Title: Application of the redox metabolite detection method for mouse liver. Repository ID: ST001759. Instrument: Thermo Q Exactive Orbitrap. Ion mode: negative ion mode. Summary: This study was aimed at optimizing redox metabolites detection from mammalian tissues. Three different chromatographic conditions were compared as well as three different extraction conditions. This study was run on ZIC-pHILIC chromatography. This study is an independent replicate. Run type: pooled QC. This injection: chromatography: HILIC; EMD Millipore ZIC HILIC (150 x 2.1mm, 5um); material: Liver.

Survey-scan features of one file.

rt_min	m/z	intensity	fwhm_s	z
15.39	142.051	1.7e4	15	-
15.42	138.942	2.5e4	63	-
15.42	416.948	1.7e4	8	-
15.44	96.977	6.7e4	12	-
15.44	306.985	4.9e4	5	-
15.44	257.982	2.8e4	6	-
15.44	233.191	2.1e4	6	-
15.44	364.992	2.0e4	3	-
15.44	295.885	1.9e4	6	-
15.44	187.061	1.7e4	23	-
15.44	166.044	1.6e4	30	-
15.44	150.938	1.5e4	17	-
15.47	157.051	2.3e4	66	-
15.47	126.020	2.1e4	23	-
15.47	118.009	1.9e4	9	-
15.47	119.050	1.6e4	9	-
15.47	139.077	1.6e4	12	-
15.47	166.066	1.6e4	12	-
15.47	107.934	1.6e4	6	-
15.47	119.035	1.6e4	12	-
15.47	141.019	1.5e4	36	-
15.49	234.945	2.6e4	8	-
15.49	158.944	1.6e4	11	-
15.49	225.150	1.5e4	7	-
15.49	239.202	1.5e4	8	-
15.52	160.062	2.7e4	36	-
15.52	322.863	2.0e4	4	-
15.52	224.916	1.5e4	6	-
15.52	123.045	1.5e4	12	-
15.54	306.986	5.4e4	5	-
15.54	164.940	2.4e4	56	-
15.54	183.968	2.4e4	15	-
15.54	112.999	2.2e4	115	-
15.54	352.895	2.1e4	7	-
15.54	295.886	1.9e4	6	-
15.54	297.883	1.8e4	8	-
15.54	97.030	1.8e4	14	-
15.54	166.015	1.7e4	15	-
15.54	234.933	1.5e4	5	-
15.57	191.020	3.3e4	15	-
15.57	123.902	2.6e4	21	-
15.57	172.917	2.3e4	32	-
15.57	265.164	1.9e4	10	-
15.57	162.093	1.7e4	9	-
15.57	108.046	1.6e4	50	-
15.57	118.942	1.5e4	32	-
15.59	179.056	2.0e4	35	-
15.59	305.213	1.6e4	9	-
15.62	313.931	3.6e4	17	-
15.62	247.912	1.5e4	15	-
15.62	94.030	1.5e4	11	-
15.64	158.976	2.2e4	38	-
15.64	123.009	2.0e4	80	-
15.64	149.061	1.6e4	44	-
15.66	306.985	2.1e4	3	-
15.67	141.056	2.0e4	15	-
15.67	125.097	1.9e4	36	-
15.67	251.165	1.5e4	11	-
15.70	90.028	1.6e4	11	-
15.70	201.077	1.6e4	15	-
15.72	96.985	2.2e4	38	-
15.72	173.118	1.7e4	30	-
15.75	93.019	3.5e4	26	-
15.75	288.887	3.4e4	8	-
15.75	428.826	1.6e4	11	-
15.75	123.020	1.5e4	9	-
15.75	162.957	1.5e4	6	-
15.77	114.020	2.5e4	24	-
15.77	169.098	2.1e4	20	-
15.77	163.113	2.1e4	42	-
15.77	116.072	1.6e4	35	-
15.77	407.903	1.6e4	14	-
15.77	315.886	1.6e4	8	-
15.80	294.180	2.9e4	6	-
15.80	140.035	2.6e4	18	-
15.80	97.030	2.1e4	6	-
15.80	137.967	1.9e4	9	-
15.80	182.956	1.6e4	20	-
15.82	125.061	2.3e4	59	-
15.82	223.134	1.9e4	6	-
15.85	255.901	1.9e4	8	-
15.85	368.872	1.5e4	11	-
15.87	148.962	4.0e4	121	-
15.87	199.134	2.6e4	14	-
15.87	162.957	2.0e4	11	-
15.87	278.882	1.8e4	6	-
15.87	247.931	1.8e4	3	-
15.87	252.944	1.7e4	14	-
15.90	123.056	3.2e4	149	-
15.90	94.030	2.0e4	26	-
15.92	212.075	1.8e4	18	-
15.92	238.128	1.7e4	6	-
15.92	221.118	1.5e4	9	-
15.92	247.912	1.5e4	6	-
15.92	305.212	1.5e4	6	-
15.94	388.855	1.5e4	29	-
15.95	235.954	1.8e4	12	-
15.97	309.174	2.1e4	9	-
15.97	187.061	1.8e4	35	-
15.97	234.933	1.6e4	11	-
